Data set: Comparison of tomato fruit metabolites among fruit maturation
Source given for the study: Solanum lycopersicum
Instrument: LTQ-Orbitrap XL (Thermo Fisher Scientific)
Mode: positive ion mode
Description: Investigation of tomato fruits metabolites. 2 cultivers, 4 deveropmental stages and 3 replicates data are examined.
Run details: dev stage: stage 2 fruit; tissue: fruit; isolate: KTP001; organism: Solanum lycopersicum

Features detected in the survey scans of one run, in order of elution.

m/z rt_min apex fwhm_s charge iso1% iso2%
113.060 31.82 5.7e4 83 - - -
199.304 31.88 7.9e4 26 - - -
141.091 31.88 6.1e4 577 - - -
255.159 31.88 5.5e4 779 - - -
578.191 31.88 4.3e4 30 - - -
578.047 31.88 4.2e4 11 - - -
243.123 31.88 3.6e4 177 - - -
578.085 31.88 3.4e4 19 - - -
199.180 31.91 8.9e4 455 - - -
578.072 31.91 3.9e4 56 - - -
578.026 31.91 3.3e4 11 - - -
327.104 31.97 7.9e4 9 - - -
578.124 32.01 3.7e4 23 - - -
167.107 32.04 3.2e4 75 - - -
195.088 32.19 2.3e5 9 - - -
327.091 32.25 5.7e4 15 - - -
179.107 32.29 4.6e4 74 - - -
316.212 32.29 3.7e4 54 - - -
235.176 32.35 6.9e4 36 - - -
302.196 32.35 4.3e4 128 - - -
235.184 32.38 7.6e4 28 - - -
199.300 32.38 6.9e4 19 - - -
346.222 32.41 7.0e4 162 - - -
146.081 32.41 4.1e4 66 - - -
182.985 32.44 9.4e4 318 - - -
360.238 32.44 3.5e4 83 - - -
199.298 32.47 6.3e4 11 - - -
578.018 32.47 4.2e4 9 - - -
327.119 32.57 3.4e4 9 - - -
199.295 32.60 6.1e4 17 - - -
327.111 32.63 5.3e4 13 - - -
392.264 32.63 3.4e4 18 - - -
578.030 32.69 3.8e4 44 3 60 -
578.194 32.72 3.2e4 18 - - -
350.217 32.75 3.7e4 41 - - -
327.087 32.81 7.0e4 9 - - -
332.207 32.81 5.5e4 132 - - -
578.112 32.81 4.4e4 13 - - -
577.974 32.81 3.7e4 26 3 53 -
199.293 32.84 3.2e4 33 - - -
